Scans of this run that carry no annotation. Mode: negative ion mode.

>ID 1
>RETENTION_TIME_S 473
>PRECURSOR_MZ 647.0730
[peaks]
85.0321 67
87.0106 33
161.0449 67
175.0269 33
179.0582 33
341.1125 67
383.1199 33
425.1197 33
438.9472 33
466.9926 67
526.9881 100
527.2495 33
549.0844 67
565.0278 67
584.3748 33
587.0004 33
611.3676 33
625.0925 33
$$$$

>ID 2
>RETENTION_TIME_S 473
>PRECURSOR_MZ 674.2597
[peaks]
61.9892 50
87.0093 43
96.9620 43
103.0050 50
175.0176 50
311.1732 50
318.0352 50
340.1606 43
341.1047 43
351.0624 43
368.9796 43
384.2540 43
442.1180 100
541.2423 43
542.1810 43
549.0679 43
598.1112 50
656.1742 50
$$$$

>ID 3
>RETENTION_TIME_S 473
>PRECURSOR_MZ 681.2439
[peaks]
146.0509 17
152.9841 17
160.9950 17
179.0582 20
191.0176 17
201.0256 17
209.0543 17
275.0670 17
303.1663 17
304.0576 17
305.0558 17
306.0555 20
311.1707 20
324.1215 17
496.0693 17
500.8634 17
505.2035 17
674.2200 100
$$$$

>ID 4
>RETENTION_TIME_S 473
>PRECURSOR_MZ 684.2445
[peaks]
133.0119 25
152.9910 25
240.9989 21
258.1239 21
263.1126 21
266.0522 21
332.0555 25
480.1609 21
501.0395 21
504.1459 21
508.0788 25
522.1698 21
552.1445 25
622.1902 25
640.2244 25
666.1908 25
675.2531 25
681.2112 100
$$$$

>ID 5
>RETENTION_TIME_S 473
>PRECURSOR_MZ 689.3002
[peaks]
168.0424 5
506.1927 33
618.1935 7
630.1869 100
671.2421 5
$$$$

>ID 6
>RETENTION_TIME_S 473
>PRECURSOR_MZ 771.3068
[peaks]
88.0374 4
122.9832 4
225.0031 4
241.0207 4
244.0694 4
319.1866 4
506.1863 4
618.1901 4
626.1681 4
630.1940 24
649.1340 4
652.1845 4
689.2565 100
693.6279 4
697.2487 4
711.1772 4
731.6763 4
734.0845 4
$$$$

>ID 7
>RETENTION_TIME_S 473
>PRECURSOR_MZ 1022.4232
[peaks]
122.0700 86
351.0598 86
355.0999 86
356.9853 86
415.5057 86
481.1406 86
527.0720 100
535.3604 86
547.8765 86
572.2393 86
595.2723 86
615.1505 86
689.2527 100
697.2301 100
771.2401 100
839.1837 100
846.2699 100
942.7618 100
$$$$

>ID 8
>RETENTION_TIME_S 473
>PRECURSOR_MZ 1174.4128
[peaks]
43.0428 21
467.0837 21
474.1106 21
476.0679 21
527.0881 21
571.0566 21
638.1992 21
649.2163 21
689.2786 21
690.3083 21
696.9852 21
748.3322 21
849.2651 21
860.2472 21
867.8107 21
881.0378 21
1022.3892 50
1174.4158 100
$$$$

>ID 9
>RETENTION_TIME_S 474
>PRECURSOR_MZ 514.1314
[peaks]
61.9880 100
$$$$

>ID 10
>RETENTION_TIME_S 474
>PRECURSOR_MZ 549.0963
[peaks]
41.9999 20
61.9880 100
96.9660 20
113.0199 20
131.0322 40
157.0043 20
175.0229 60
193.0329 20
271.0123 20
313.0200 60
331.0214 20
355.0175 40
373.0449 100
402.9826 40
415.0499 60
427.0337 40
452.3227 40
489.0450 80
$$$$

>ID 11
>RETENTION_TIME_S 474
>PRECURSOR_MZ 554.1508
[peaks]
87.0066 8
120.0152 8
128.0333 39
143.0484 16
153.0639 8
171.0761 8
197.0543 16
203.0529 8
231.0506 8
249.0517 65
254.0711 16
272.0937 100
281.0208 8
304.0524 72
306.0773 23
338.0512 16
373.0367 16
425.0873 16
$$$$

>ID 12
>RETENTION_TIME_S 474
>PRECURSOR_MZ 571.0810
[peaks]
42.0008 29
89.0198 33
169.0858 29
179.0674 33
181.0247 29
186.0738 29
232.9664 33
249.0583 100
272.0891 33
304.0646 33
331.0341 33
334.9937 33
343.1136 29
493.0123 33
511.0379 67
527.1714 33
536.1307 33
553.1912 33
$$$$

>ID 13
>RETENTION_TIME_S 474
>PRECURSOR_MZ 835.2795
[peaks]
61.9869 29
131.0354 29
168.9853 29
175.0285 29
179.0599 29
185.0955 29
193.0310 29
241.1732 29
285.0234 29
307.1010 29
325.1694 29
328.9689 29
383.1194 29
385.1686 29
571.3515 33
735.2112 100
775.0451 33
826.2911 33
$$$$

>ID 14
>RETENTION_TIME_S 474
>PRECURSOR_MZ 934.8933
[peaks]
111.0061 86
161.0483 100
590.1807 86
604.6376 86
606.0691 86
619.0771 86
634.0692 86
655.1119 86
683.2734 86
686.3367 86
813.1425 86
814.9307 86
817.1868 100
835.0883 100
835.2711 100
894.7969 100
902.3542 100
923.3242 100
$$$$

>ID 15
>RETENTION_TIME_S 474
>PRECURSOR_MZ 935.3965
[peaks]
112.0449 43
115.0081 43
131.0306 43
161.0447 43
168.9817 43
243.1019 43
251.0427 43
527.0714 50
634.1011 50
665.2437 50
690.2300 50
759.2968 50
874.6788 100
891.2063 50
895.7345 50
917.2577 50
926.8077 50
932.3949 50
$$$$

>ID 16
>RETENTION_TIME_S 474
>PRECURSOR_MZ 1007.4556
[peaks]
86.0250 43
145.0505 43
341.1043 43
474.1132 43
521.1229 43
527.0746 50
551.8962 43
611.1480 43
613.1368 43
623.1293 43
667.2351 43
934.8381 50
935.3366 100
935.8567 50
947.2753 50
959.2592 50
989.3806 100
992.9598 50
$$$$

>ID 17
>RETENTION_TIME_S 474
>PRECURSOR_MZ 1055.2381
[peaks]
161.0447 43
325.0097 43
351.0594 43
389.1033 43
504.1516 43
527.0940 100
633.1283 43
655.1047 43
714.5909 43
733.2311 43
739.1985 43
794.1993 43
875.1319 50
935.1604 50
1007.2255 50
1007.3503 100
1015.3455 100
1019.0611 50
$$$$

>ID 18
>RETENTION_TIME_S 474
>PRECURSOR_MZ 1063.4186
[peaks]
64.9728 43
161.0429 43
175.0229 43
344.0539 43
527.0875 43
542.6714 43
543.4344 43
611.1480 43
626.0865 43
715.2635 43
729.7230 43
784.8135 43
944.3752 100
995.3259 50
1001.4002 100
1003.3356 50
1045.3102 50
1055.2933 50
$$$$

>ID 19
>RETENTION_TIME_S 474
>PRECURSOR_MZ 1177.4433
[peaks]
61.9869 86
70.0761 86
82.1133 86
300.0372 86
364.1255 86
377.0482 86
399.1074 86
674.2193 100
678.3563 86
689.2925 86
788.2462 86
820.3233 86
859.3273 100
859.4551 86
874.4793 86
1017.3751 100
1083.3337 100
1117.3436 100
$$$$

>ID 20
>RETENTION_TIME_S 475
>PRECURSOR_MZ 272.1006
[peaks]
73.0288 86
75.0055 86
79.9590 86
80.9207 86
82.0332 86
83.0456 86
87.0565 86
89.0211 86
96.9716 86
100.0752 86
115.0097 86
129.0675 86
136.0075 86
144.0706 86
161.0520 86
184.1810 86
186.1065 86
272.1032 100
$$$$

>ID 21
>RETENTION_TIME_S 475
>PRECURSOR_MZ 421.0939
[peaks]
59.0119 29
63.9967 29
78.9569 67
99.0138 29
109.0398 29
115.0051 29
119.9783 29
126.0645 29
127.0352 29
146.0475 29
149.9178 29
153.0640 29
157.0044 29
241.0141 100
259.0255 67
358.1863 33
361.0939 33
385.2407 33
$$$$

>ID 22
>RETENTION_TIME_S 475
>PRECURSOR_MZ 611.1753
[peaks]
210.0877 4
254.0713 4
272.0847 23
304.0624 15
306.0727 100
338.0514 13
$$$$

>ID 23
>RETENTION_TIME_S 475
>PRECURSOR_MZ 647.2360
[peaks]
87.0054 8
101.0249 16
143.0368 16
161.0448 24
179.0544 46
221.0512 8
272.1009 16
281.0847 16
306.0776 100
323.0924 16
338.0411 24
341.1124 40
383.1280 16
503.1555 16
587.0921 16
593.1208 16
611.1520 86
629.2064 16
$$$$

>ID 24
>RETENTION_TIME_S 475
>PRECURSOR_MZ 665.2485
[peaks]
73.0288 8
89.0225 4
97.0298 4
101.0249 23
119.0350 4
143.0334 7
161.0466 62
179.0544 100
221.0658 15
251.0763 11
281.0823 12
311.0938 4
323.0975 5
341.1124 81
383.1115 24
425.1224 8
503.1523 9
545.1725 42
$$$$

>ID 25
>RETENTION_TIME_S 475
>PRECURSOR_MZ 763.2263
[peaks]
96.9606 37
101.0235 28
161.0484 18
179.0525 46
221.0700 9
281.0894 18
311.1632 28
323.1101 9
341.1098 59
383.1197 18
425.1340 18
503.1649 18
545.1693 100
583.1014 18
587.1534 18
643.1290 18
703.1909 18
727.0762 18
$$$$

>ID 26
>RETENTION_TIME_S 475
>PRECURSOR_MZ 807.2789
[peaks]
161.0466 8
179.0337 8
243.0385 8
303.0659 8
341.0994 17
405.0987 17
423.1111 25
465.1206 25
503.1428 17
507.1256 17
525.1378 42
567.1441 49
585.1630 25
627.1776 100
669.1646 17
687.1990 34
747.2214 25
763.2213 17
$$$$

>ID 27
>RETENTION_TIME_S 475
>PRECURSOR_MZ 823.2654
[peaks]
341.1020 33
383.1170 33
425.1108 33
465.1206 33
481.0850 33
503.1271 33
523.1045 33
525.1282 33
545.1266 33
583.1048 33
587.1874 33
612.7059 33
627.1530 33
643.1432 100
665.2116 67
687.1401 33
805.2001 33
807.2910 33
$$$$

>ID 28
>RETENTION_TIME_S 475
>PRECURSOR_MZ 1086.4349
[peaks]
61.9881 43
341.1046 43
364.1446 43
425.1311 50
583.1252 43
593.0250 43
643.1396 50
661.2270 43
703.1424 43
814.2936 50
820.7628 43
823.2043 100
823.3656 50
1025.2306 50
1046.2472 50
1046.7700 50
1068.2301 50
1080.4688 50
$$$$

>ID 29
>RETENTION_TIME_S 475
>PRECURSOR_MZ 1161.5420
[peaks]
491.1921 29
503.1617 29
567.1240 29
605.1738 33
609.2427 29
666.2051 29
671.2419 29
675.2675 29
730.1602 29
820.1710 29
847.3983 29
850.3381 29
924.0937 29
950.6700 29
1008.7253 29
1010.7214 29
1011.4990 29
1086.4266 100
$$$$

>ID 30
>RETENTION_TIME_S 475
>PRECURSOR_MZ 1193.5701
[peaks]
257.1494 29
469.0872 29
527.0751 33
564.1294 29
634.0697 29
747.1753 29
769.0481 29
835.2352 29
870.0930 29
904.6824 29
1003.4121 29
1011.6420 29
1035.4205 29
1046.3835 29
1055.4128 29
1071.3741 29
1073.3484 29
1161.4675 100
$$$$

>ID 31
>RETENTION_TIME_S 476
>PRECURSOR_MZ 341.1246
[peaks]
41.0041 43
59.0151 43
61.9881 100
71.0145 43
78.9594 43
80.9169 43
83.0520 50
86.0276 43
89.0251 50
90.9327 43
101.0264 43
111.0935 43
116.9544 43
119.0350 43
120.0522 43
124.0138 50
125.0614 43
281.2496 50
$$$$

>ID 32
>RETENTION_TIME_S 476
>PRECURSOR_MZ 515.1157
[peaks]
61.9881 100
113.0304 4
131.0339 4
175.0249 7
193.0370 7
224.0701 5
258.0515 4
369.0713 7
453.3279 4
$$$$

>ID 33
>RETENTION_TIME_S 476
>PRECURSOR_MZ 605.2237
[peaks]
87.0080 5
89.0251 5
101.0249 5
113.0229 9
119.0350 9
131.0323 5
175.0175 5
179.0525 51
219.0999 9
221.0721 14
281.0965 5
341.1124 9
365.1294 5
383.1142 9
423.1111 5
524.1593 5
543.4349 5
545.1693 100
$$$$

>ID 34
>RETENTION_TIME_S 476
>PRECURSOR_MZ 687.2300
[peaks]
59.0108 7
141.0237 8
303.0610 8
363.0647 8
383.1170 16
405.0732 8
482.9578 8
483.9435 16
545.1627 45
550.2867 7
552.1278 7
553.3040 7
558.2071 7
562.1885 7
567.1508 100
607.1841 8
627.1740 16
647.6737 8
$$$$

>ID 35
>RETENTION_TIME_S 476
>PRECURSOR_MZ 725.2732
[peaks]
73.0288 3
89.0238 4
101.0264 23
161.0431 59
179.0544 75
221.0658 6
251.0763 12
281.0917 12
323.0924 6
341.1124 100
383.1197 22
425.1282 33
503.1649 46
545.1693 39
587.1772 19
665.2189 10
$$$$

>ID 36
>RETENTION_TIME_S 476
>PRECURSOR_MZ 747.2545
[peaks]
61.9914 10
80.9182 21
161.0413 10
179.0563 10
285.0592 21
303.0390 10
341.1176 21
363.0700 10
383.0977 10
405.1043 21
423.1024 10
525.1282 21
545.1693 31
567.1407 78
627.1881 41
665.2225 21
728.2021 100
747.2637 41
$$$$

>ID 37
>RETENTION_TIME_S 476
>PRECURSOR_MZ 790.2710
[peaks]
79.9565 9
110.9839 8
113.0244 8
122.9738 9
124.0076 100
161.0466 8
171.0064 8
174.0576 8
235.0410 9
337.0909 9
503.1523 18
507.1098 9
567.1274 18
627.2092 9
730.0615 9
746.1923 9
747.1215 18
772.2080 9
$$$$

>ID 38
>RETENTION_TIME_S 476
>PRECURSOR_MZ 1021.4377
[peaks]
124.0107 50
145.0472 21
281.0894 21
289.9990 21
325.1088 21
399.0852 21
432.1049 21
547.1496 21
562.1851 21
616.2487 21
652.3422 21
663.0930 21
665.2152 21
698.8190 21
790.2327 100
981.3043 25
981.8150 25
1003.3097 25
$$$$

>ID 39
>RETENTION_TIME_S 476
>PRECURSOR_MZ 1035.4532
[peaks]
42.9138 29
261.0105 29
366.0860 29
369.0632 33
383.1197 29
403.0506 29
414.1717 29
637.2159 29
660.2192 29
665.1971 67
702.2484 33
947.3755 33
972.8044 33
973.2560 33
1017.3265 33
1021.3735 100
1026.7971 33
1032.1538 33
$$$$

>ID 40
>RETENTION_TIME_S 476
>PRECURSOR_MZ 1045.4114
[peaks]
255.1117 43
289.1094 43
503.1617 43
522.1407 43
526.6267 43
594.7339 43
666.2341 43
692.0482 43
702.2297 43
745.3096 43
787.1504 43
794.2435 43
814.1332 43
821.3305 43
830.7615 43
965.8041 50
996.7504 50
1035.3844 100
$$$$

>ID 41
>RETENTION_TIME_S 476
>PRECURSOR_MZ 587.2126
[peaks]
61.9858 50
80.9611 43
97.0339 43
99.0151 43
101.0319 50
113.0258 43
161.0483 43
164.0673 43
173.0153 43
179.0524 100
180.9567 43
218.0463 43
273.1147 43
281.0750 43
285.1088 43
287.0936 43
341.0992 50
383.1112 50
$$$$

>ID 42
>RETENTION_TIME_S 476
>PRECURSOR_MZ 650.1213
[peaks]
109.0030 86
113.0244 100
131.0306 86
159.0092 86
166.0063 86
175.0248 86
182.0112 100
182.9850 86
188.9989 86
193.0407 86
207.0412 86
209.0886 86
238.0104 100
351.0700 100
383.1167 100
421.1099 100
467.0741 100
606.1867 100
$$$$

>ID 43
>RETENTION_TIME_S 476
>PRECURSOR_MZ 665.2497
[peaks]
73.0275 4
89.0224 3
101.0249 18
119.0350 4
143.0350 4
161.0429 47
179.0543 100
221.0656 8
251.0784 11
281.0892 18
323.0922 4
341.1044 62
383.1194 21
425.1192 6
503.1677 10
545.1655 33
$$$$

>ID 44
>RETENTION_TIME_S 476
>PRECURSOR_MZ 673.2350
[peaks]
101.0235 20
115.0036 20
161.0501 40
175.0304 20
176.0283 40
179.0618 100
221.0740 20
281.0868 20
323.0922 20
341.1070 100
351.0752 20
352.0449 20
353.0608 40
383.1305 60
425.1163 40
497.0771 20
529.0995 40
545.1819 80
$$$$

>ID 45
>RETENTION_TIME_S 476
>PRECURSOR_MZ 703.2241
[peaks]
59.0150 25
113.0303 50
179.0449 25
281.0892 25
341.1070 50
367.1028 25
383.1167 25
494.1332 25
503.1708 25
536.1340 25
543.4606 21
545.1721 100
550.6490 21
583.1179 100
643.1143 25
659.2477 25
673.2782 25
694.2454 50
$$$$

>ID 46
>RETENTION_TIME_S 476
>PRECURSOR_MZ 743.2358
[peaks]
59.0129 86
179.0505 100
291.2013 100
359.1335 86
368.1887 86
383.1222 86
396.1035 86
397.1194 100
419.9946 86
445.1069 86
465.1263 86
545.1524 100
663.1467 86
667.1044 86
671.1613 86
703.1158 100
719.6111 100
722.6565 100
$$$$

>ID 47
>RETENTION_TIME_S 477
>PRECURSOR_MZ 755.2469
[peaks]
88.9866 100
96.9591 29
161.0412 29
165.0101 29
196.0613 29
197.7809 29
211.0827 29
272.1007 29
283.0670 29
296.0173 29
304.0573 29
306.0724 29
315.1245 29
317.0482 29
327.0600 29
385.1273 29
675.2122 33
743.2388 67
$$$$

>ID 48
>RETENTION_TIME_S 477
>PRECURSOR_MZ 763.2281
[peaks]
95.9805 29
96.9619 33
161.0465 33
175.0285 29
179.0505 29
195.0708 29
259.0411 29
269.0863 29
295.1234 29
311.1754 67
319.0356 29
341.1225 29
351.0542 29
355.0704 29
373.0015 29
583.1111 33
643.1499 100
703.1940 33
$$$$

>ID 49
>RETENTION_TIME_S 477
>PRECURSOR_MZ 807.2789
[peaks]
141.0136 18
183.0345 18
243.0493 18
405.0899 18
423.1136 36
465.1263 36
503.1456 18
507.1537 18
525.1277 36
567.1738 36
585.1932 36
627.1666 100
651.4590 18
657.1674 18
665.2075 36
687.1948 36
780.5714 55
780.9012 73
$$$$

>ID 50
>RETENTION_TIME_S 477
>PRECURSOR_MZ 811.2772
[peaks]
87.0079 43
311.1407 43
339.1942 43
353.1532 43
377.1410 43
427.2864 43
525.1632 100
585.1762 100
627.1630 50
631.1533 100
687.0844 50
704.3497 43
704.5363 50
771.2197 50
793.1661 50
793.2729 50
802.6852 50
807.1985 100
$$$$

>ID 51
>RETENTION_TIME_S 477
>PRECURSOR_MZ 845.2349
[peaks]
78.9581 43
179.0580 50
193.0368 43
280.9855 43
292.0989 43
318.0525 43
341.0213 43
351.1279 43
446.1868 50
623.0978 50
665.1169 100
724.0625 50
725.1406 50
763.1275 50
811.2642 50
827.3296 50
836.3518 50
845.2350 100
$$$$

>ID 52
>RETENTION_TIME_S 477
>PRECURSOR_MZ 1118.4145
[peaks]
129.0179 86
143.9878 86
173.1077 86
306.0749 86
351.0542 86
383.1222 86
387.0685 86
502.1689 86
540.1830 86
623.1188 86
651.1972 86
665.1132 86
665.2184 86
687.5043 86
845.3004 100
1058.2217 100
1078.2842 100
1088.3861 100
$$$$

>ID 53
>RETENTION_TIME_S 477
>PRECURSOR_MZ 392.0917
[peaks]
61.9891 50
63.9967 43
66.0340 43
74.0253 50
78.9568 100
87.0132 43
96.9716 50
116.0216 43
123.0797 43
124.0513 43
138.9734 43
142.9964 43
143.9879 43
228.0443 50
324.0706 50
331.9988 50
338.2037 50
356.2233 50
$$$$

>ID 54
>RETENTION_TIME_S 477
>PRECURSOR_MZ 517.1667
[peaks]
61.9935 33
63.9911 29
71.0132 100
72.0175 29
78.9594 29
99.0067 29
101.0305 29
111.0061 29
113.0289 33
114.0336 29
117.0197 29
119.0350 29
153.0639 33
293.0797 33
337.0830 67
454.2885 67
473.1927 33
499.0687 33
$$$$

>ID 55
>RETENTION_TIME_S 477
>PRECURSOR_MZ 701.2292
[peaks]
113.0199 21
119.0396 21
141.0086 21
143.0283 21
161.0483 21
175.0267 21
179.0468 25
251.0829 21
271.0609 21
293.0797 25
341.1122 100
383.1195 25
425.1193 25
503.1583 50
545.1755 25
657.2792 25
674.2012 50
674.4639 25
$$$$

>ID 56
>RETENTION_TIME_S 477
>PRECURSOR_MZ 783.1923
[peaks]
85.0308 100
99.9261 86
113.0318 86
116.9316 100
175.0248 86
331.0470 86
341.1070 100
377.1383 86
399.0681 86
410.9859 86
425.1193 86
428.1322 86
429.1855 86
435.1012 86
490.1303 86
701.1795 100
761.2266 100
765.1671 100
$$$$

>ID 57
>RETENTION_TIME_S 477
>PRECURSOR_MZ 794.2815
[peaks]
141.0136 86
175.0230 100
183.0250 86
184.0607 86
197.9015 86
309.1534 86
311.1630 86
397.1335 86
432.0521 86
440.1282 86
484.2184 86
485.3446 86
524.1590 100
627.2300 100
734.2209 100
750.1934 100
776.2664 100
785.7548 100
$$$$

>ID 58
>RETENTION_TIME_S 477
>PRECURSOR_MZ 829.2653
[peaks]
156.0356 43
157.0149 43
175.0434 43
197.0484 43
280.1335 43
303.1269 43
306.0749 43
323.1074 43
353.0555 43
406.0833 43
445.1396 43
477.2027 43
503.1678 43
575.2043 43
607.1699 100
649.0904 50
741.6957 50
769.1918 50
$$$$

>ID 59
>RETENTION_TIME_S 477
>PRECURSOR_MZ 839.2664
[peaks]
129.0179 50
156.0338 43
172.9987 43
175.0304 43
179.0505 43
248.0791 43
369.0656 43
388.0811 43
447.1194 43
484.7009 43
489.2223 43
663.1251 50
785.8848 50
795.2850 50
812.9022 50
829.2751 50
830.2507 50
839.2684 100
$$$$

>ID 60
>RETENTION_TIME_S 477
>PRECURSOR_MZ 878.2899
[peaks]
58.0314 86
216.0505 86
254.0331 86
276.0255 86
300.0518 86
387.0686 86
460.4828 86
465.8571 86
505.0388 86
507.1190 86
527.0973 86
557.1514 86
562.1182 86
790.1334 100
834.1588 100
842.1941 100
851.5838 100
869.1890 100
$$$$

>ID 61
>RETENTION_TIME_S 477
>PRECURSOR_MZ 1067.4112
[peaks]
113.0259 86
139.0248 86
352.0581 86
364.0773 86
527.1070 86
563.2182 86
587.9570 86
668.1866 86
682.4656 86
686.2338 86
723.1667 86
814.7423 86
860.2629 86
866.4980 86
873.2997 100
878.2028 100
1049.2853 100
1049.5994 100
$$$$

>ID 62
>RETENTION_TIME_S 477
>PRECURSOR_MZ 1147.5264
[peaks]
592.5593 86
592.7475 86
611.1447 86
700.0004 86
855.2540 86
937.0567 86
946.4841 86
967.2934 86
981.1056 86
982.4134 86
990.7426 86
997.9614 86
1003.2958 86
1006.3472 86
1027.3459 100
1067.2606 100
1067.4489 100
1099.2572 100
$$$$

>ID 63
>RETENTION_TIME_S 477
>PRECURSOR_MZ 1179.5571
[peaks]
61.9880 43
157.0096 43
170.0502 43
213.0186 43
303.9985 43
311.1804 43
609.1348 43
641.3835 43
674.0698 43
698.7777 43
748.2854 50
765.7347 43
945.3863 50
989.4161 100
1120.3099 50
1147.4861 50
1148.3192 50
1161.4716 50
$$$$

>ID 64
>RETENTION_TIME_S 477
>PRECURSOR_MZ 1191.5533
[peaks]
55.0215 43
258.1462 43
546.2292 43
554.1304 43
611.1655 43
622.1195 43
665.2184 43
684.1554 43
816.1067 43
886.7734 43
895.4487 43
982.6512 43
989.3851 50
1012.1376 43
1036.1753 43
1151.8030 50
1179.3562 50
1179.4720 100
$$$$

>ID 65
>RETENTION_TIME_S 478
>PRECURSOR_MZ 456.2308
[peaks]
71.0156 100
78.9668 86
101.0249 86
102.0529 100
113.0214 86
170.0576 86
193.0330 86
200.0662 86
207.0312 86
225.1525 86
261.2216 86
282.0372 86
288.0827 86
295.1910 86
297.1620 86
307.1478 86
342.2603 86
438.2639 100
$$$$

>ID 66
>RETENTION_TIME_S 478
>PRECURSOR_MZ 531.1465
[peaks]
61.9880 25
78.9181 100
89.0224 21
115.0036 21
123.0532 21
157.0149 21
159.0270 21
173.0615 21
200.0901 21
219.1247 21
249.0517 21
264.0136 21
266.1116 21
275.0247 21
367.0005 25
411.1483 25
456.2466 25
468.2990 25
$$$$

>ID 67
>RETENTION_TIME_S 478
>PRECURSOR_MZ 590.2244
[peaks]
78.9194 43
87.0119 100
101.0743 43
124.0028 43
145.0556 43
179.0580 43
185.0573 43
189.0898 50
207.0008 43
220.9905 43
234.0616 43
253.0753 43
257.0883 43
260.1370 43
304.7340 43
457.1325 50
461.1344 50
572.1984 100
$$$$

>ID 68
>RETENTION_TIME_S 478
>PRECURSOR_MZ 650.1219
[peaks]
114.9991 43
144.0638 43
182.0150 100
184.0169 43
189.0028 43
193.0310 43
198.0636 43
229.0364 43
234.0079 43
272.0868 43
351.0437 50
457.1475 50
467.0772 50
572.1850 50
590.1945 50
606.3010 50
630.4297 50
632.2447 50
$$$$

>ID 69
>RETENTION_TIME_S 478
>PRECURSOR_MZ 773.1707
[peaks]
99.0445 43
115.0051 43
166.0244 43
179.0505 43
182.0131 43
207.0494 43
243.0406 43
321.0771 43
321.2056 43
417.0450 43
481.0539 50
593.0657 100
650.0897 50
653.1533 50
681.5738 50
710.4722 50
713.0179 50
770.7165 50
$$$$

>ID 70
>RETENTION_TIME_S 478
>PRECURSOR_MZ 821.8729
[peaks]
112.0390 43
259.9579 43
261.0490 43
267.1143 43
275.0737 43
370.2356 43
439.1882 43
493.0655 50
497.2056 43
516.1879 43
555.1994 43
571.1971 43
584.0856 43
593.0554 43
709.9030 50
773.1255 100
773.3131 50
812.8340 100
$$$$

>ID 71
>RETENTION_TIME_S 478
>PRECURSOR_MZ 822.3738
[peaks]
72.9927 43
74.0216 43
113.0184 43
123.0236 43
133.0928 43
175.0323 43
189.0396 43
239.0783 43
265.0444 43
289.0471 43
480.1635 43
482.1888 43
709.9030 50
710.2400 100
710.5771 50
712.6877 50
795.8677 50
820.3436 50
$$$$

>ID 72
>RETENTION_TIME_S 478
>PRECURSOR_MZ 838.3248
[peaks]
130.0576 86
141.0203 86
295.0872 86
430.1001 86
472.1813 86
522.1950 86
545.1426 86
567.2475 86
602.2454 86
605.0041 86
734.2361 100
766.2520 100
798.1926 100
798.6770 100
820.3798 100
822.2767 100
822.5508 100
822.7161 100
$$$$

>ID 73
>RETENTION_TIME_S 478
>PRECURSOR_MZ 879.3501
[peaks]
75.0115 86
586.2681 86
636.0880 86
647.9738 86
655.0402 86
658.2054 100
669.2042 86
671.9261 86
679.1912 86
694.5159 86
696.0536 86
776.0119 86
777.7510 100
778.2684 86
779.2253 100
781.2155 86
835.2672 100
838.2225 100
$$$$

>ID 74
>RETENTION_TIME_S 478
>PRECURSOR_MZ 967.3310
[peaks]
87.0106 86
364.1256 86
381.0922 100
382.1024 86
421.0696 86
554.1105 86
577.4376 86
589.1741 86
592.2515 86
879.2443 100
879.7443 100
887.1877 100
927.2357 100
937.3837 100
937.8613 100
947.3187 100
949.2012 100
958.6458 100
$$$$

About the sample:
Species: Haliotis discus hannai
Instrument: ABI Sciex 5600 TripleTOF
Preparation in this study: Hepatopancreas of three pooled abalones ground in liquid nitrogen, extracted with methanol:acetonitrile:water 2:2:1, dried and reconstituted; HILIC UHPLC (BEH Amide) on TripleTOF 6600, positive and negative mode.
This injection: method: negative ion mode, HILIC; material: hepatopancreas; treatment: 31 °C acute heat for 3 hours; acclimation: 30 °C for 62 days; chromatography: HILIC; Acquity UPLC BEH Amide (100 x 2.1mm, 1.7µm)
Study: Metabolomics Adaptation of Juvenile Pacific Abalone Haliotis discus hannai to Heat Stress
